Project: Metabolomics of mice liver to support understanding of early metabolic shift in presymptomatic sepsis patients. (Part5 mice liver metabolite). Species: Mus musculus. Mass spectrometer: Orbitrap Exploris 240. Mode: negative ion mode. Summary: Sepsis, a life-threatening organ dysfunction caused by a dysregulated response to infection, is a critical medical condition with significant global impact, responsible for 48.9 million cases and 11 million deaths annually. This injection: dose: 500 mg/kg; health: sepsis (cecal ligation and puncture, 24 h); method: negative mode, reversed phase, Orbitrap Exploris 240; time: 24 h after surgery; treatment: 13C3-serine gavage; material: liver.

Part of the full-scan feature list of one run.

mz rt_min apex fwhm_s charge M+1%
730.347 6.77 1.2e5 3 1 41
685.426 6.77 1.2e5 2 - -
624.374 6.77 1.1e5 3 - -
732.361 6.77 8.8e4 3 - -
396.160 6.77 7.5e4 6 - -
418.084 6.77 7.2e4 3 - -
690.799 6.77 7.2e4 3 - -
433.257 6.77 5.2e4 10 - -
617.315 6.78 1.6e5 3 - -
677.425 6.78 1.6e5 3 1 39
159.066 6.78 1.4e5 4 - -
115.076 6.78 1.1e5 3 - -
903.469 6.78 9.8e4 3 2 96
321.095 6.78 9.3e4 3 - -
762.397 6.78 9.1e4 3 - -
766.413 6.78 8.5e4 3 1 49
498.342 6.78 8.3e4 3 - -
449.241 6.78 7.3e4 2 - -
692.373 6.78 6.1e4 4 1 56
461.243 6.78 6.0e4 3 - -
456.215 6.78 5.6e4 3 - -
445.267 6.80 3.8e5 3 1 22
399.261 6.80 3.6e5 4 1 15
469.190 6.80 3.4e5 3 - -
435.239 6.80 3.2e5 3 1 19
314.172 6.80 2.4e5 3 - -
479.218 6.80 2.0e5 3 - -
496.209 6.80 1.9e5 3 - -
780.888 6.80 1.7e5 3 2 65
462.258 6.80 1.6e5 3 1 30
492.197 6.80 1.5e5 3 1 17
458.212 6.80 1.2e5 7 - -
688.357 6.80 7.0e4 3 - -
375.167 6.80 6.7e4 3 - -
835.470 6.80 6.0e4 3 - -
465.185 6.81 3.5e5 3 1 23
486.294 6.81 3.4e5 3 1 25
364.201 6.81 2.6e5 3 - -
390.171 6.81 2.0e5 3 - -
391.220 6.81 1.6e5 3 - -
476.169 6.81 1.2e5 3 - -
530.264 6.81 1.1e5 4 - -
374.211 6.81 9.7e4 3 - -
923.994 6.81 7.2e4 3 2 129
600.287 6.81 5.8e4 3 - -
498.294 6.82 2.2e5 3 - -
499.289 6.82 2.0e5 3 - -
837.459 6.82 1.6e5 3 2 73
503.252 6.82 1.4e5 3 - -
630.362 6.82 7.6e4 3 - -
910.429 6.82 6.8e4 5 2 107
507.247 6.82 6.5e4 5 - -
646.321 6.82 5.9e4 3 - -
506.212 6.82 5.7e4 3 - -
428.202 6.83 2.4e5 3 - -
606.388 6.83 1.8e5 5 1 38
405.251 6.83 1.2e5 5 - -
854.573 6.83 9.6e4 3 - -
726.318 6.83 8.1e4 3 2 61
796.371 6.83 6.3e4 4 1 57
790.411 6.83 5.9e4 4 - -
629.803 6.84 3.6e5 3 2 75
592.372 6.84 3.0e5 3 - -
545.226 6.84 1.3e5 3 - -
543.316 6.84 1.1e5 4 1 29
852.463 6.84 1.1e5 3 2 134
467.211 6.84 1.0e5 3 - -
387.225 6.84 1.0e5 3 - -
709.397 6.84 1.0e5 2 - -
431.232 6.84 1.0e5 7 - -
247.119 6.84 9.5e4 3 - -
570.326 6.84 9.4e4 3 - -
350.185 6.84 9.0e4 3 - -
313.132 6.84 8.1e4 4 - -
236.979 6.84 7.7e4 5 - -
487.260 6.84 7.0e4 3 - -
606.304 6.84 6.1e4 3 - -
379.081 6.84 5.8e4 3 - -
608.367 6.84 5.6e4 5 - -
735.418 6.84 5.6e4 3 - -
813.436 6.84 5.2e4 3 - -
578.356 6.85 2.3e5 3 - -
230.140 6.85 2.0e5 3 - -
499.239 6.85 1.9e5 3 - -
415.256 6.85 1.9e5 5 1 22
385.246 6.85 1.8e5 4 - -
414.186 6.85 1.7e5 3 - -
431.251 6.85 1.5e5 3 - -
663.410 6.85 1.3e5 3 - -
421.223 6.85 1.3e5 3 - -
515.234 6.85 1.2e5 7 - -
610.321 6.85 9.2e4 3 - -
594.274 6.85 8.1e4 3 - -
417.217 6.85 8.0e4 3 - -
448.242 6.85 7.6e4 3 - -
672.290 6.85 7.1e4 3 - -
594.331 6.85 6.1e4 3 - -
519.258 6.85 5.5e4 3 - -
584.292 6.86 2.2e5 5 - -
345.143 6.86 1.4e5 5 - -
512.321 6.86 1.1e5 2 - -
318.146 6.86 8.6e4 4 - -
533.294 6.86 7.7e4 5 - -
384.170 6.86 7.6e4 4 - -
500.309 6.86 6.4e4 3 - -
437.217 6.86 6.4e4 9 - -
340.224 6.87 3.7e5 3 - -
429.236 6.87 3.4e5 3 - -
739.845 6.87 2.5e5 3 2 79
516.305 6.87 2.3e5 3 1 26
391.149 6.87 2.0e5 5 - -
405.214 6.87 1.9e5 5 1 27
456.283 6.87 1.8e5 3 - -
516.268 6.87 1.8e5 3 1 31
575.356 6.87 1.7e5 3 - -
506.276 6.87 1.6e5 5 - -
470.299 6.87 1.5e5 5 - -
377.081 6.87 1.5e5 5 - -
756.406 6.87 1.3e5 3 2 113
662.375 6.87 1.3e5 3 2 54
615.314 6.87 8.7e4 5 1 41
525.255 6.87 8.2e4 3 - -
493.266 6.87 6.0e4 3 - -
401.220 6.88 2.6e5 3 - -
443.252 6.88 1.5e5 3 - -
521.299 6.88 1.4e5 3 - -
172.098 6.88 1.3e5 3 - -
867.409 6.88 1.2e5 3 - -
457.267 6.88 1.1e5 5 - -
403.199 6.88 1.1e5 4 - -
411.262 6.88 7.7e4 3 - -
640.371 6.88 7.3e4 3 - -
810.390 6.88 5.2e4 4 - -
393.191 6.89 3.9e5 3 1 28
420.210 6.89 3.2e5 3 - -
243.135 6.89 3.0e5 3 - -
500.256 6.89 2.1e5 3 - -
664.296 6.89 2.0e5 3 1 36
595.220 6.89 1.9e5 3 - -
722.344 6.89 1.9e5 3 - -
672.431 6.89 1.7e5 2 - -
910.414 6.89 1.6e5 5 1 61
457.140 6.89 1.5e5 3 - -
198.113 6.89 1.3e5 3 - -
425.203 6.89 1.3e5 3 - -
416.198 6.89 1.2e5 3 - -
428.252 6.89 9.9e4 5 - -
716.401 6.89 9.7e4 6 1 37
426.204 6.89 9.7e4 3 - -
476.201 6.89 6.3e4 5 - -
205.035 6.89 5.8e4 38 - -
279.112 6.89 5.1e4 3 - -
428.201 6.91 2.1e5 3 - -
528.341 6.91 1.5e5 3 - -
435.225 6.91 1.5e5 3 - -
628.404 6.91 1.3e5 3 - -
424.191 6.91 1.2e5 3 - -
568.260 6.91 9.4e4 3 - -
591.336 6.91 6.5e4 3 - -
631.345 6.91 6.3e4 3 - -
387.204 6.91 6.2e4 3 - -
131.071 6.91 5.3e4 10 - -
485.223 6.92 1.9e5 5 1 28
617.314 6.92 1.6e5 2 - -
626.354 6.92 1.1e5 4 - -
390.207 6.92 1.1e5 3 - -
392.183 6.92 1.0e5 3 - -
651.316 6.92 7.6e4 3 - -
823.457 6.92 5.4e4 3 - -
474.189 6.93 2.7e5 3 - -
430.160 6.93 2.0e5 3 - -
689.320 6.93 1.7e5 3 2 84
486.257 6.93 1.4e5 2 - -
396.173 6.93 1.3e5 2 - -
744.362 6.93 1.0e5 3 - -
461.089 6.93 9.7e4 2 - -
529.251 6.93 8.6e4 4 - -
423.192 6.93 6.7e4 3 - -
434.226 6.93 5.8e4 5 - -
447.246 6.93 5.7e4 3 - -
445.230 6.93 5.2e4 5 - -
528.287 6.94 3.9e5 3 1 31
376.201 6.94 3.5e5 3 1 25
403.220 6.94 2.7e5 3 - -
747.354 6.94 2.2e5 3 1 43
274.166 6.94 2.0e5 3 - -
729.435 6.94 2.0e5 3 1 43
683.472 6.94 1.5e5 3 - -
444.197 6.94 1.3e5 6 - -
547.238 6.94 1.1e5 3 - -
469.223 6.94 9.5e4 3 - -
408.212 6.94 8.6e4 5 - -
758.935 6.94 7.4e4 3 - -
577.300 6.94 7.0e4 4 - -
495.246 6.94 6.0e4 3 - -
438.224 6.94 5.9e4 3 - -
759.403 6.94 5.1e4 3 - -
433.246 6.95 3.1e5 4 1 27
406.199 6.95 3.0e5 3 1 27
406.235 6.95 2.4e5 6 - -
